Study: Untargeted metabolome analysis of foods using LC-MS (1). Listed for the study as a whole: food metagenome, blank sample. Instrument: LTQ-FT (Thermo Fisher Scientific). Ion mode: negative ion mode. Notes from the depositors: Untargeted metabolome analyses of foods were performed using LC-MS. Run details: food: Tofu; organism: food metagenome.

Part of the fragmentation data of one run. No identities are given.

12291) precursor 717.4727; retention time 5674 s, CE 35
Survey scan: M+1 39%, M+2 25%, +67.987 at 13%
403.2017 35
415.5088 90
467.5000 100
611.8159 58
670.9062 44
681.1254 74
682.8987 68
697.1404 79
698.8182 95
699.6179 43

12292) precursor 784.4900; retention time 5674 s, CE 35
293.3142 37
295.2997 7
311.3227 27
454.1194 100
490.3929 9
508.3828 7
748.5891 18

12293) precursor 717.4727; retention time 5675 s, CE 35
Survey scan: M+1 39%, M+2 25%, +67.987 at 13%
290.1762 63
329.3627 41
435.2457 31
589.8156 37
631.4608 100
657.4560 38
675.2085 37
681.9733 89
682.6893 39
700.1959 40

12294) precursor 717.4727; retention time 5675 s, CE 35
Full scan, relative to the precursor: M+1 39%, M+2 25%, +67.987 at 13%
255.0447 32
295.3687 82
404.9701 48
407.4006 41
463.3131 41
480.3758 91
682.4727 93
683.5556 99
686.0817 51
701.6363 100

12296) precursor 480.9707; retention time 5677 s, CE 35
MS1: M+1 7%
169.0148 43
219.1048 20
231.0350 6
281.0300 100
282.2752 5
331.0418 72
419.2330 7
444.3987 5
462.3294 6
463.3400 8

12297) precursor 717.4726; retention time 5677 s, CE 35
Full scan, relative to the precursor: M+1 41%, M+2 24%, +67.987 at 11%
369.2743 42
463.0054 96
470.1319 42
607.3453 86
660.2927 84
661.4355 54
670.8253 72
673.4849 94
699.0605 100
699.7162 72

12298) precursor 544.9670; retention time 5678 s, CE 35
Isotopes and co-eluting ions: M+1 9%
481.0276 100

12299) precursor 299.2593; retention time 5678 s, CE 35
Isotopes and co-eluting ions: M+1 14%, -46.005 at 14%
167.1345 3
225.0458 5
227.1163 5
255.3205 15
262.0681 4
263.1279 14
263.9630 6
281.3106 100
283.2807 6

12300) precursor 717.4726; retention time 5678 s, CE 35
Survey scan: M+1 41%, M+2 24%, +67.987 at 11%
388.3659 28
456.4407 42
546.5175 33
607.4951 45
615.9833 31
622.9052 27
658.4171 35
681.2972 66
683.2418 100
700.5361 34

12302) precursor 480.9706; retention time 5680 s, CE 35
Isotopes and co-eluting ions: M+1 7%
168.9897 39
219.0212 25
231.0988 5
281.0301 100
331.0249 84
437.3330 3
444.1708 7
462.3028 8
463.3856 9

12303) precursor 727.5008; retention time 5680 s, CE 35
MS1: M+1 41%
368.8946 6
551.8133 6
647.9440 6
668.1414 10
674.1036 12
680.0910 6
681.3264 29
682.3276 100
710.1605 9
710.8996 6

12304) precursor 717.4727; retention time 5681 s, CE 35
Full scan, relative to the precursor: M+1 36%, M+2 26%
310.1632 28
389.3499 100
391.3411 30
590.9424 47
605.6694 67
616.4301 68
659.5375 32
682.4399 31
684.6188 29
686.5733 31

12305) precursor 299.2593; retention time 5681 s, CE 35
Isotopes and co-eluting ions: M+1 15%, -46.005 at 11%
127.1351 4
184.9712 3
237.0192 4
253.2576 39
261.8673 6
263.2366 10
263.9512 7
279.7585 5
281.3538 100
283.1750 7

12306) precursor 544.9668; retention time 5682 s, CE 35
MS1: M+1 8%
481.0764 100
508.1323 3

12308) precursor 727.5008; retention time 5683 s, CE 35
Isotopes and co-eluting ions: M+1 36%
295.2626 71
313.3203 13
370.0233 32
415.4124 12
447.2319 12
590.4714 25
681.3235 50
682.2746 100
700.0716 12
710.5247 17

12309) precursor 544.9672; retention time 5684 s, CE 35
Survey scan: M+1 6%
481.0784 100

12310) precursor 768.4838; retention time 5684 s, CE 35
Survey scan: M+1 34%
275.2964 7
293.2224 50
295.3369 100
474.1240 4
490.3247 10
492.3909 4
699.2591 4
721.8206 4
732.6783 4
749.9348 10

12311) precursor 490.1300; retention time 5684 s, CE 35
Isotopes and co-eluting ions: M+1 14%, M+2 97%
452.2952 3
454.1645 100
455.3218 3

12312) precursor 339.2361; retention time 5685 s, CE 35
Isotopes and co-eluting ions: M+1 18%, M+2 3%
169.9219 4
183.0700 30
184.1693 4
197.0245 4
285.0974 5
295.3031 10
297.2515 4
303.3596 6
321.3458 100
323.3910 19

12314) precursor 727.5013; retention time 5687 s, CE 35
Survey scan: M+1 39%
276.8704 19
295.2028 38
587.9926 17
603.0127 12
681.2930 70
682.2003 100
684.5714 14
696.5826 15
709.6302 32
710.3748 12

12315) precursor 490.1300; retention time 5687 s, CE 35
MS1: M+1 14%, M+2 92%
454.2849 100
455.1280 4

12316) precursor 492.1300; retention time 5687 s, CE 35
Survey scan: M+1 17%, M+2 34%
454.2254 48
455.2111 23
456.2207 100

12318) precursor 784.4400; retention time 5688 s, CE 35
293.2336 28
295.2832 4
311.2207 17
439.2732 5
454.2733 100
490.3322 9
492.3408 5
748.4863 21
766.4968 4

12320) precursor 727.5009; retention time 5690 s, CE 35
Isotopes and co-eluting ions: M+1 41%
295.2454 100
329.3901 15
369.3644 18
403.0677 11
589.2947 33
589.9510 14
622.8380 10
661.6843 17
681.2034 95
691.1024 10

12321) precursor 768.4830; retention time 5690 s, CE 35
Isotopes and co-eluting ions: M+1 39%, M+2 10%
275.1244 12
293.3614 73
295.2911 100
438.3127 5
490.3784 10
492.4387 8
699.0734 7
704.1807 6
724.9711 6
732.3918 4

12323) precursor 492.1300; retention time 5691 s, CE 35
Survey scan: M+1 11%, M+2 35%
454.1815 41
455.2963 13
456.1996 100
457.3223 3

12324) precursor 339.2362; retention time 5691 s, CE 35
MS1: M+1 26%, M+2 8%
182.9648 37
183.9325 3
245.3003 3
271.2481 13
311.2829 5
321.2766 100
323.2967 16

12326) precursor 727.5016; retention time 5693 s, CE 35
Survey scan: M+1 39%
295.3479 77
329.1513 30
369.0129 16
403.1806 11
589.4324 14
637.6218 11
680.6769 88
681.3361 100
691.1026 10
709.3712 11

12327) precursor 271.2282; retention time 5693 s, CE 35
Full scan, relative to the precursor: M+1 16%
130.0047 5
211.1875 8
212.9799 3
227.1175 37
227.8876 5
235.1318 17
241.1311 6
243.0621 4
253.2334 100
255.2515 13

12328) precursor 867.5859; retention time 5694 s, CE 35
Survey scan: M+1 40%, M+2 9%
293.2081 14
311.2979 35
329.2793 45
481.4209 7
555.4377 77
573.5092 100
610.4048 6
623.4834 5
767.3799 9
849.8792 20

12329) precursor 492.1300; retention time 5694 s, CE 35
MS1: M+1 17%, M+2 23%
454.2422 47
455.4699 15
456.2936 100
475.4605 4

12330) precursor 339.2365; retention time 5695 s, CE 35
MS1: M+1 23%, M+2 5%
183.0186 19
184.0644 4
271.2491 5
295.2774 3
311.3488 3
321.2490 100
323.3058 13

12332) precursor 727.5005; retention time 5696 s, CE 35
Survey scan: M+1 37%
295.3391 56
325.1829 8
329.3044 20
369.1614 27
447.4676 10
589.6812 24
606.4602 8
681.2127 100
683.5477 9
691.4814 18

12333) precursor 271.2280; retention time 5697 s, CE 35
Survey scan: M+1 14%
167.1201 12
212.8626 9
214.8787 8
225.2359 58
227.1651 83
228.8337 7
235.2051 12
251.0383 7
253.0965 100
255.1313 24

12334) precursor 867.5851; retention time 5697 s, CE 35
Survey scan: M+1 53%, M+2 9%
293.2471 25
311.3203 35
329.3780 78
481.3688 10
555.4355 61
573.4839 100
623.4026 18
767.6636 15
793.7637 28
849.6248 18

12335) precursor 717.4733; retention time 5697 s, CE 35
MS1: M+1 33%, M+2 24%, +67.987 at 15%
225.2168 44
243.2878 35
295.3383 59
329.4001 42
461.4001 55
479.3125 100
480.4023 25
606.4067 24
607.9435 21
699.7316 37

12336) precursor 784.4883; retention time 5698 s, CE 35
293.2982 48
311.3766 23
454.2423 100
490.2775 7
508.3205 9
748.5497 27
766.2026 6

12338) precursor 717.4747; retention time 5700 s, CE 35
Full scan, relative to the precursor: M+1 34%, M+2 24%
243.1882 11
255.1512 10
420.6917 15
461.4276 11
479.3499 100
507.3526 13
659.4313 27
671.2109 21
680.6475 13
699.4538 73

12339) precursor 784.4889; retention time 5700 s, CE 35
293.3454 50
454.2092 100
490.4460 4
508.3336 10
748.5615 20

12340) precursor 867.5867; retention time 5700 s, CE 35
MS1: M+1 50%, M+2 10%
293.3011 17
311.2561 52
329.1965 54
481.3729 18
499.4171 15
555.4151 94
573.4460 100
793.5273 10
807.4335 7
849.5807 18

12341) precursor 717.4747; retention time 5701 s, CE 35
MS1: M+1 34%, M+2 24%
225.0469 46
451.3854 43
461.3157 98
479.3283 100
480.3814 46
660.9180 37
674.3349 84
679.7842 47
699.4343 34
700.2402 62

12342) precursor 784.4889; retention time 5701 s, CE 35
293.3161 10
311.3017 12
327.2867 12
454.2540 41
455.2081 45
456.2729 100
509.4211 6
699.4975 7
748.5376 9
750.5161 11

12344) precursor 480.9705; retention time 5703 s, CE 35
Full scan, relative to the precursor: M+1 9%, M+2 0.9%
168.8983 52
219.0106 35
281.1068 100
282.0756 7
331.1041 73
376.2570 5
437.0917 10
462.4554 11
463.1621 18
463.7737 8

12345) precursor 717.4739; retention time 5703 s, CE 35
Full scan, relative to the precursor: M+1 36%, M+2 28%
224.9931 58
255.2565 49
295.3681 38
461.2730 100
479.3674 89
661.2333 31
681.4295 22
698.6097 19
699.5314 34
701.1265 22

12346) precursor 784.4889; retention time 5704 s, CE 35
293.2858 28
311.2108 16
439.3922 4
452.0507 3
454.2631 100
490.3474 3
508.4217 8
748.1370 6
748.7614 9

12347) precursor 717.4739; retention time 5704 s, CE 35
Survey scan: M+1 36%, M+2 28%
225.1161 74
243.1343 14
479.3519 100
480.4264 19
504.3591 11
638.5400 13
660.5799 20
682.7593 14
699.4404 17
700.6054 22

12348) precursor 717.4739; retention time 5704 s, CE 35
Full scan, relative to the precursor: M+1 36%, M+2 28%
297.0174 37
329.2102 33
462.4025 19
479.3939 49
480.2065 43
556.5182 25
681.4228 39
683.0377 100
684.8437 29
711.0388 32

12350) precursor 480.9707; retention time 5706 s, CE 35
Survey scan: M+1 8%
168.9821 31
219.0042 16
231.0924 4
281.0343 100
282.0702 6
331.0416 53
392.8236 4
435.2276 3
437.2491 6
462.7429 6

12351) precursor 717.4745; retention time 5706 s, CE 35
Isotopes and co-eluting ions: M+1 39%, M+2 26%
243.1349 14
295.1358 12
461.1999 49
468.4879 44
479.2993 100
643.6171 34

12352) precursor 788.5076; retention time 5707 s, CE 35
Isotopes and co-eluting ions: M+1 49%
279.3237 100
311.0619 15
327.3118 13
329.2774 32
456.3146 27
457.2166 15
458.3044 89
526.3685 19
701.0871 15
701.7609 20

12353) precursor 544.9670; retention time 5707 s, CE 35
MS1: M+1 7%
481.0942 100

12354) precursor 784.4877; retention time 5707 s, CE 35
293.3312 46
312.3109 9
327.2961 16
454.2965 49
455.2431 51
456.2805 100
699.4747 10
748.6185 17
749.4525 9
750.5926 26

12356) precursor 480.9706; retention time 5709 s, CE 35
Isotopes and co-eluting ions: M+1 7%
169.0182 35
219.0990 25
231.0050 6
281.1117 100
282.0577 5
331.0303 59
332.1421 15
437.4166 12
445.4576 6
463.0223 17

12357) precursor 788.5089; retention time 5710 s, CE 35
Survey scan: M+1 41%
279.2643 100
327.3401 8
328.7259 10
329.3574 35
456.1844 13
457.3129 11
458.1739 9
508.3707 10
526.5156 12
701.6164 11

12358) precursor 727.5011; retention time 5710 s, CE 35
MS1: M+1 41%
277.2948 27
278.2476 24
285.2792 16
295.2635 17
466.5116 13
590.3309 17
681.2466 76
682.3303 100
690.5974 17
709.8088 40

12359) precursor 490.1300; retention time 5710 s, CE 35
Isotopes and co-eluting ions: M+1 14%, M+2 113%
454.2229 100

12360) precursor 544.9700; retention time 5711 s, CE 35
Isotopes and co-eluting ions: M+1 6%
218.9140 3
481.1031 100
500.1745 3
526.2590 4
527.2937 6

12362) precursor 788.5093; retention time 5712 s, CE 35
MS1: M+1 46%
279.2725 100
329.3854 18
419.3523 6
456.0984 23
457.4611 17
458.1982 22
526.4354 17
701.5482 12
749.6728 5
752.1634 5

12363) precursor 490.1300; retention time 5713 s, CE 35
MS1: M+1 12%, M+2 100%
454.2226 100

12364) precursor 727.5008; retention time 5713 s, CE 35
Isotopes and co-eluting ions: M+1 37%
237.2565 18
295.3401 62
396.8277 31
432.2232 22
466.1064 19
681.4086 22
682.2560 100
684.3593 16
692.5312 19
710.6633 45

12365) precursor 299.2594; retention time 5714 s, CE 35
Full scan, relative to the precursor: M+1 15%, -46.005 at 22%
198.9932 5
253.2162 41
255.2973 13
262.0042 9
263.0941 14
263.9163 9
281.2232 100
282.2093 3
282.9849 6

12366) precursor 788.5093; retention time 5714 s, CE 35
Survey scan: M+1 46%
279.2468 100
280.2932 16
329.2576 39
330.3820 7
457.2986 11
458.2033 23
459.2814 7
526.4008 18
701.3654 9
702.4001 8

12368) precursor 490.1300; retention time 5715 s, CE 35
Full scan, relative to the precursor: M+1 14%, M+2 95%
454.2375 100

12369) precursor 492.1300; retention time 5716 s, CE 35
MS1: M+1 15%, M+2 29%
454.1578 46
455.1836 13
456.2259 100

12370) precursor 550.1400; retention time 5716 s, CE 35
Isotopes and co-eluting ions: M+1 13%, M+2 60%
201.8115 9
219.8626 82
453.6688 9
454.3089 100
476.0892 6
503.5872 7
505.5308 6
514.3996 22
531.4460 13
532.5623 17

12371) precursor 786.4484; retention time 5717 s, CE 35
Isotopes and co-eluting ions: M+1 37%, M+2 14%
293.2076 7
294.2430 11
311.3130 7
327.1523 8
454.4479 14
455.2249 11
456.2434 100
457.3019 32
699.4666 11
751.5714 10

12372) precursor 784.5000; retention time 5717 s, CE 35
293.2492 73
309.3059 3
311.2983 31
439.1057 4
452.2778 3
454.1724 100
490.2454 4
508.3730 14
748.5886 17

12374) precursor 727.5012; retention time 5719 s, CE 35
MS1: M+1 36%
279.2451 10
282.8882 11
430.8369 15
563.6658 12
607.8872 10
653.5417 18
667.3309 15
677.3653 11
681.1474 100
709.4328 10

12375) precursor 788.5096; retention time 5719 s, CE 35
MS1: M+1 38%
279.2657 100
280.2712 21
329.3781 42
457.2302 4
458.1788 6
508.4382 8
526.4011 22
527.5963 8
743.7354 4
751.6926 5

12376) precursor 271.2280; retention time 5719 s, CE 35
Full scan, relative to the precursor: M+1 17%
169.1664 5
180.8876 4
185.0364 5
213.0725 5
214.1810 5
235.1275 18
241.1259 9
243.1347 5
253.1031 100
255.2833 10

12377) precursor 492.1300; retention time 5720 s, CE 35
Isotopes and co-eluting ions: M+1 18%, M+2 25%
454.1995 41
455.3866 11
456.2245 100
473.5071 4
474.3135 5
475.3843 4

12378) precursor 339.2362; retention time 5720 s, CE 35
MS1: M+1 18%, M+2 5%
128.9739 4
169.9838 3
183.0019 31
184.0571 6
271.3185 6
295.0434 7
321.2609 100
323.2932 26

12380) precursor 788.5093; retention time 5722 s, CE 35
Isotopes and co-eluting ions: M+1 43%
279.2735 100
280.3445 21
329.2827 40
330.2734 8
458.3743 6
508.2208 3
526.3895 19
527.3430 9
701.5074 3

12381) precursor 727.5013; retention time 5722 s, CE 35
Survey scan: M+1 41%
295.3202 45
311.3223 18
329.3597 14
463.4639 9
567.0831 11
666.7321 9
670.8499 9
681.0884 100
691.7159 22
708.9910 10

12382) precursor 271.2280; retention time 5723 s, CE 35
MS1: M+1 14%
194.9995 5
201.0868 6
209.1536 20
211.2027 22
227.0412 30
233.0849 6
234.9130 5
242.9486 6
253.1491 100
255.0671 13

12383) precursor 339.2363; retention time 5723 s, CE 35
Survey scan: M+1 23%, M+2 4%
183.0703 22
184.0680 5
245.2152 3
271.2471 7
295.2663 7
311.1939 4
321.2337 100
322.2997 4
323.3588 14

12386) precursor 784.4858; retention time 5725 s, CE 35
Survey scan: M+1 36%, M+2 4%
293.3605 59
295.2355 5
311.3362 12
439.2371 6
454.2405 100
508.3731 10
748.6003 25

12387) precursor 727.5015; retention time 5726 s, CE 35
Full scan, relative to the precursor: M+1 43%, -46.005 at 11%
294.9610 38
329.2647 30
369.3356 10
447.4287 16
589.3552 12
627.3104 8
664.0197 12
681.1489 100
683.6669 14
709.1517 9

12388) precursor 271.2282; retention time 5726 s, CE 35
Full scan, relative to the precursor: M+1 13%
199.1140 6
205.1596 3
209.0826 9
211.1293 17
225.2739 37
227.0796 40
235.2592 18
253.1913 100
255.1449 3

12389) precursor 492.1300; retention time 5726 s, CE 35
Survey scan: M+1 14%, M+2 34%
447.3297 4
454.2483 40
455.2143 14
456.2545 100
474.4832 3
475.4801 5

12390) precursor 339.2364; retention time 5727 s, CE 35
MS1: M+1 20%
169.9332 3
183.0401 21
183.9704 4
271.2139 12
295.2919 9
311.2853 6
321.3278 100
323.3018 8

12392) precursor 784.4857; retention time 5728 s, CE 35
293.2773 62
311.2311 19
454.2703 100
508.2787 14
748.3563 23

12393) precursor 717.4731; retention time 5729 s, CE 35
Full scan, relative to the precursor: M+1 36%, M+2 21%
255.2707 56
295.3382 61
329.2798 33
429.3926 36
463.2772 47
673.5106 40
679.4484 74
682.4633 32
689.7532 31
699.8824 100

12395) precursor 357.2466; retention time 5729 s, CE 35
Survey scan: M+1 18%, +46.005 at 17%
171.0719 4
215.1307 6
226.9679 5
243.1527 4
285.1989 5
297.2605 7
323.2990 6
339.2292 100
341.3389 16

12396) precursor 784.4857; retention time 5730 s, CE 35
279.3384 8
293.2874 15
294.3096 14
327.3491 7
454.2133 44
455.1911 39
456.2311 100
748.5356 9
749.7707 9
750.6797 21

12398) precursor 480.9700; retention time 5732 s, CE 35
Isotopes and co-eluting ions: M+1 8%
168.9709 74
219.0081 19
281.0732 100
331.0836 100
390.3659 18
435.2592 17
437.3061 36
442.4794 25
462.3928 22
463.2965 54

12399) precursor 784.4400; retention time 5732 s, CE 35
293.3531 40
309.2023 3
311.2460 12
454.1866 100
508.2283 6
748.4901 27
766.1027 3

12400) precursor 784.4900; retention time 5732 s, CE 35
293.3577 53
311.2664 22
452.1937 3
454.2795 100
490.4616 5
508.3690 13
748.5564 26
766.8203 4

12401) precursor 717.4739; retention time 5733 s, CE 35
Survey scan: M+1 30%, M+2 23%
431.0792 61
450.5447 58
453.0969 68
580.4579 98
605.8464 64
657.8112 62
671.3777 99
673.1786 100
680.8250 46
699.8413 58

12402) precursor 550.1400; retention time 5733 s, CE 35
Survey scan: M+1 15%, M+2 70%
201.7881 23
219.8607 62
371.0161 6
454.3007 100
477.4020 5
503.4722 5
504.4504 6
505.3690 5
514.3419 42
531.4184 15

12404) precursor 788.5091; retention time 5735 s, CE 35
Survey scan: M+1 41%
279.2522 100
293.3489 4
456.1860 13
457.3359 15
458.3373 14
508.4329 5
526.3134 19
701.6551 6
750.5025 4

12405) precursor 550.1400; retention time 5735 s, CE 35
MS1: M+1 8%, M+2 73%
201.9109 20
219.8503 100
454.3181 88
476.7502 9
495.3066 9
503.1414 12
505.5870 9
514.2737 36
531.5099 27
532.4087 23

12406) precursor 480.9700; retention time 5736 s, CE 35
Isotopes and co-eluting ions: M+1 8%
168.9930 38
218.9656 21
279.3201 24
281.1081 100
331.1185 36
336.3177 22
407.1218 15
437.4997 16
445.1846 18
463.4182 46

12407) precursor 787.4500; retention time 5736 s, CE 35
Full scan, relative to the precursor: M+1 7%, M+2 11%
293.1464 12
327.3202 16
454.3605 16
456.2914 100
457.2484 78
699.3296 16
748.6570 11
749.6505 15
750.9166 11
751.7192 12

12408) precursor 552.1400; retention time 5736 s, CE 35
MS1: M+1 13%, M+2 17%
203.9032 16
219.7765 11
221.9347 69
454.2393 9
456.2767 100
477.4306 11
515.4449 38
516.3027 45
533.6188 16
534.4294 21

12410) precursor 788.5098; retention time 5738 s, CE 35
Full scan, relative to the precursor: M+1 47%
279.2153 100
329.2925 41
419.1379 5
456.4038 7
457.2216 9
458.3147 8
508.3968 8
526.3294 21
700.4748 3
701.5074 5

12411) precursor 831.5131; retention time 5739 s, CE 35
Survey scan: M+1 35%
255.2324 69
343.2119 52
370.4162 11
505.4095 26
575.4741 20
593.4130 24
775.6504 14
795.2044 23
813.0070 27
813.6623 100

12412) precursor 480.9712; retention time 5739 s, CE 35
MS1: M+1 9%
168.9732 56
218.9111 64
281.0438 100
331.0955 70
332.3051 28
336.4176 22
407.3528 20
437.6841 57
449.4772 20
463.4830 60

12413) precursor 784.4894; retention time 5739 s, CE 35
293.2254 36
295.2531 5
309.2067 4
311.3415 12
439.3296 4
454.2087 100
508.4724 6
748.5295 16
766.5883 4

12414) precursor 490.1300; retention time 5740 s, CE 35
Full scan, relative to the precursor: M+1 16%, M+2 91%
452.2758 4
454.2025 100
